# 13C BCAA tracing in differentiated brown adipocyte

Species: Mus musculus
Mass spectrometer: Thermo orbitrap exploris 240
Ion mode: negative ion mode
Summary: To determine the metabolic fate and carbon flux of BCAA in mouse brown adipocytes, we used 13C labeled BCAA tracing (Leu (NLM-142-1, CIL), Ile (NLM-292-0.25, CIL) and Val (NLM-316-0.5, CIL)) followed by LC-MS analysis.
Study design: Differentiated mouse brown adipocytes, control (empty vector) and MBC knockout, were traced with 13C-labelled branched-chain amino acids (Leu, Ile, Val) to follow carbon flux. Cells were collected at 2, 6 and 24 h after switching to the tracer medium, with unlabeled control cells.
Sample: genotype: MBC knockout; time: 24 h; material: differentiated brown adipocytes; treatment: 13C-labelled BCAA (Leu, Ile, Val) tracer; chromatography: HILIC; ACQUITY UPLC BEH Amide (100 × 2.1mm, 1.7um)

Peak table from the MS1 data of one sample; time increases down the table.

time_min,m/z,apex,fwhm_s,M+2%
6.45,575.496,9.0e5,4,-
6.45,873.985,8.8e5,3,-
6.45,141.022,8.6e5,6,-
6.45,698.500,8.1e5,4,-
6.45,203.074,8.0e5,4,-
6.45,821.504,7.9e5,3,-
6.45,619.020,7.5e5,4,-
6.45,171.027,7.3e5,5,-
6.45,780.503,6.1e5,3,-
6.45,885.966,5.6e5,3,-
6.45,635.992,5.3e5,4,-
6.45,141.011,4.6e5,7,-
6.45,141.025,4.1e5,4,-
6.45,76.256,3.9e5,3,-
6.45,628.477,2.9e5,5,-
6.45,860.996,2.5e5,5,-
6.45,73.000,2.5e5,4,-
6.45,403.000,1.9e5,5,-
6.45,740.980,1.6e5,6,-
6.45,396.971,1.5e5,6,-
6.45,283.029,1.1e5,10,-
6.46,604.015,8.2e5,4,-
6.46,616.497,8.2e5,4,-
6.46,203.087,6.4e5,4,-
6.46,635.015,5.4e5,4,-
6.46,838.545,5.3e5,3,-
6.46,688.974,5.2e5,5,-
6.46,778.992,4.5e5,4,-
6.46,792.483,4.5e5,3,-
6.46,710.480,4.4e5,6,-
6.46,751.482,4.3e5,4,-
6.46,534.494,3.9e5,5,-
6.46,676.994,3.3e5,6,-
6.46,96.757,3.0e5,3,-
6.46,845.466,2.6e5,4,-
6.46,763.462,2.4e5,5,-
6.46,82.003,2.3e5,5,-
6.46,224.027,1.9e5,6,-
6.46,116.973,1.9e5,7,-
6.46,248.997,1.7e5,6,-
6.46,201.071,1.5e5,5,-
6.48,680.958,9.7e5,3,-
6.48,762.961,9.2e5,6,-
6.48,512.987,5.2e5,6,-
6.48,142.996,4.8e5,9,-
6.48,546.474,3.0e5,5,-
6.48,468.045,2.5e5,3,-
6.48,700.955,2.3e5,6,-
6.48,884.956,2.0e5,5,-
6.48,182.013,1.7e5,7,-
6.49,122.022,7.7e5,9,-
6.49,532.983,6.1e5,9,-
6.49,203.028,4.6e5,4,-
6.49,565.969,3.7e5,8,-
6.49,304.039,2.9e5,4,-
6.49,222.036,2.8e5,3,-
6.49,72.009,2.0e5,3,-
6.51,165.040,8.7e5,3,-
6.51,450.980,5.3e5,13,-
6.51,368.976,4.8e5,13,-
6.51,158.043,2.7e5,4,-
6.51,292.016,2.2e5,3,-
6.51,557.954,2.0e5,3,-
6.51,154.947,1.6e5,3,-
6.51,232.979,1.4e5,3,-
6.51,536.948,1.3e5,3,-
6.51,262.029,1.2e5,3,-
6.51,638.947,1.1e5,8,-
6.51,744.911,9.8e4,3,-
6.51,140.033,8.3e4,4,-
6.51,651.937,7.7e4,3,-
6.51,586.483,7.2e4,3,-
6.52,281.108,5.9e5,8,-
6.52,286.974,3.4e5,13,-
6.52,622.916,1.7e5,5,-
6.52,202.033,1.2e5,8,-
6.52,556.944,1.1e5,9,-
6.52,126.905,9.3e4,23,-
6.52,581.914,8.4e4,3,-
6.52,495.947,7.9e4,5,-
6.52,114.936,7.5e4,7,-
6.52,552.893,7.0e4,3,-
6.52,392.938,7.0e4,10,-
6.54,112.986,7.4e5,11,-
6.54,204.971,3.3e5,12,-
6.54,121.089,3.1e5,32,-
6.54,136.108,1.6e5,152,-
6.54,540.913,1.1e5,7,-
6.54,528.932,8.9e4,5,-
6.54,521.102,7.5e4,3,-
6.54,144.975,7.4e4,5,-
6.54,487.931,7.4e4,6,-
6.54,646.877,7.0e4,7,-
6.55,165.019,5.2e5,4,-
6.55,434.948,2.6e5,10,-
6.55,352.945,1.7e5,12,-
6.55,103.004,1.6e5,5,-
6.55,270.943,9.8e4,12,-
6.56,286.060,7.0e4,3,-
6.56,282.111,6.6e4,8,-
